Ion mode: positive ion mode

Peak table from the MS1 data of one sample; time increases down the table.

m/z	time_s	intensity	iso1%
149.956	819	5.8e1	-
570.453	819	5.1e1	-
403.231	820	1.0e2	-
141.984	820	6.4e1	-
438.385	820	6.3e1	-
614.488	820	5.9e1	-
468.384	820	5.7e1	-
223.989	820	5.1e1	-
834.608	820	5.0e1	-
140.994	820	4.6e1	-
151.952	820	3.9e1	-
186.981	820	5.6e1	-
336.324	821	9.9e1	-
408.362	821	3.9e1	-
746.567	821	7.5e1	49
425.209	821	4.3e1	-
640.289	821	4.2e1	-
396.340	822	4.9e1	-
366.328	822	4.4e1	-
484.383	822	6.9e1	-
182.961	824	7.5e1	-
572.443	824	4.5e1	-
281.265	825	4.6e1	-
410.358	826	6.1e1	-
440.358	826	5.9e1	-
659.507	826	3.7e1	-
878.652	826	3.7e1	-
702.541	827	9.2e1	-
512.416	829	4.5e1	-
281.271	830	4.8e1	-
468.392	830	4.3e1	-
436.391	830	4.2e1	-
512.407	830	3.8e1	-
615.480	831	5.0e1	-
140.997	832	7.3e1	-
484.386	832	7.0e1	-
410.359	832	6.6e1	-
143.961	832	6.0e1	-
556.435	832	3.9e1	-
454.374	832	4.7e1	-
115.964	833	3.9e1	-
834.620	833	6.6e1	-
186.979	834	6.8e1	-
791.596	834	5.0e1	-
658.511	835	1.2e2	-
149.954	835	6.8e1	-
263.237	836	8.5e1	-
790.591	836	7.6e1	-
440.367	836	6.8e1	-
223.990	836	6.2e1	-
468.387	836	5.5e1	-
158.963	836	3.7e1	-
482.404	836	7.4e1	-
141.985	836	6.6e1	-
335.279	836	4.1e1	-
746.563	837	1.2e2	-
366.326	837	4.9e1	-
702.537	838	1.2e2	-
281.269	838	5.4e1	-
396.347	838	3.8e1	-
424.386	839	6.2e1	-
424.378	839	6.6e1	-
452.399	839	6.5e1	-
703.534	839	4.9e1	-
438.396	840	8.1e1	-
410.359	840	6.3e1	-
572.442	841	4.6e1	-
448.395	841	3.8e1	-
468.389	842	4.3e1	-
658.511	842	1.3e2	-
703.545	842	5.2e1	-
834.616	842	4.7e1	-
615.489	843	5.2e1	-
396.341	843	4.2e1	-
464.424	843	4.1e1	-
512.403	843	4.1e1	-
223.990	844	6.9e1	-
572.453	844	5.4e1	-
659.511	844	4.9e1	-
243.887	844	4.8e1	-
528.415	844	6.8e1	-
353.325	844	4.4e1	-
462.407	844	3.8e1	-
366.322	844	3.7e1	-
422.375	845	4.1e1	-
445.125	847	4.1e1	40
628.495	847	3.7e1	-
443.326	847	3.7e1	-
165.989	847	3.7e1	-
424.373	847	6.1e1	-
158.969	848	3.8e1	-
438.391	849	1.1e2	-
572.441	849	4.3e1	-
184.986	849	1.3e2	-
335.282	850	4.3e1	-
614.488	851	1.3e2	46
659.516	851	5.2e1	-
571.469	851	5.2e1	-
730.571	851	3.9e1	51
439.396	851	4.4e1	-
527.438	851	4.2e1	-
482.406	852	9.4e1	-
356.388	852	4.8e1	-
450.401	852	4.5e1	-
496.422	852	5.7e1	-
498.404	852	5.3e1	-
243.885	852	5.2e1	-
540.449	852	4.7e1	40
512.413	852	4.6e1	-
443.337	852	4.3e1	-
426.408	852	3.8e1	-
352.320	853	1.3e2	-
353.330	853	4.3e1	-
145.956	853	4.6e1	-
478.432	853	3.9e1	-
335.277	854	3.7e1	-
526.430	854	1.3e2	-
454.376	854	5.9e1	-
396.334	854	4.6e1	-
661.229	855	1.0e2	50
223.987	855	6.5e1	-
584.483	855	3.8e1	-
443.330	855	3.8e1	-
678.257	856	5.0e1	-
436.392	856	4.8e1	-
284.914	856	4.3e1	-
377.325	856	3.7e1	-
440.383	857	9.2e1	-
454.391	857	7.2e1	-
243.890	857	4.7e1	-
584.472	857	4.6e1	-
556.445	857	4.4e1	-
465.394	857	4.3e1	-
790.589	857	4.1e1	-
572.435	857	5.2e1	-
396.340	857	4.2e1	-
484.386	858	7.8e1	-
410.358	858	5.9e1	-
421.356	858	3.8e1	-
527.430	859	4.1e1	-
614.482	859	1.1e2	50
540.440	859	5.0e1	-
366.324	860	4.9e1	-
408.364	861	6.0e1	-
496.421	861	5.5e1	-
394.345	861	3.9e1	-
424.380	862	6.2e1	-
572.451	862	5.5e1	-
453.413	862	4.0e1	-
614.491	863	1.2e2	-
542.431	863	4.6e1	-
571.463	863	4.1e1	-
453.419	864	4.2e1	-
482.408	865	9.6e1	-
702.538	865	8.0e1	-
540.449	865	4.7e1	-
556.453	865	3.7e1	-
184.985	865	1.3e2	-
141.984	865	7.7e1	-
615.494	865	5.4e1	-
284.908	865	4.6e1	-
335.281	865	4.6e1	-
584.480	865	4.2e1	-
512.417	865	4.1e1	-
475.411	866	4.3e1	-
572.446	866	6.4e1	-
466.427	867	7.2e1	-
452.408	867	1.1e2	-
243.888	867	5.7e1	-
421.356	867	4.1e1	-
438.391	868	1.0e2	-
243.884	868	5.9e1	-
380.324	868	4.2e1	-
223.990	868	6.6e1	-
468.385	869	5.3e1	-
465.393	869	4.8e1	-
462.405	869	4.1e1	-
142.991	869	3.9e1	-
655.279	870	9.6e1	-
475.407	870	3.9e1	-
410.353	870	7.7e1	-
440.355	870	5.7e1	-
401.288	870	3.7e1	-
480.449	871	4.6e1	-
379.306	871	4.4e1	-
746.562	871	5.6e1	40
424.371	872	6.7e1	-
377.323	872	3.9e1	-
408.362	873	6.0e1	-
465.403	873	5.1e1	-
366.326	873	5.0e1	-
422.372	873	4.7e1	-
427.385	873	4.5e1	-
487.377	873	4.4e1	-
445.328	873	3.8e1	-
556.456	874	4.3e1	40
615.499	874	4.2e1	-
149.023	874	3.7e1	-
367.186	874	4.8e1	-
703.554	874	4.0e1	-
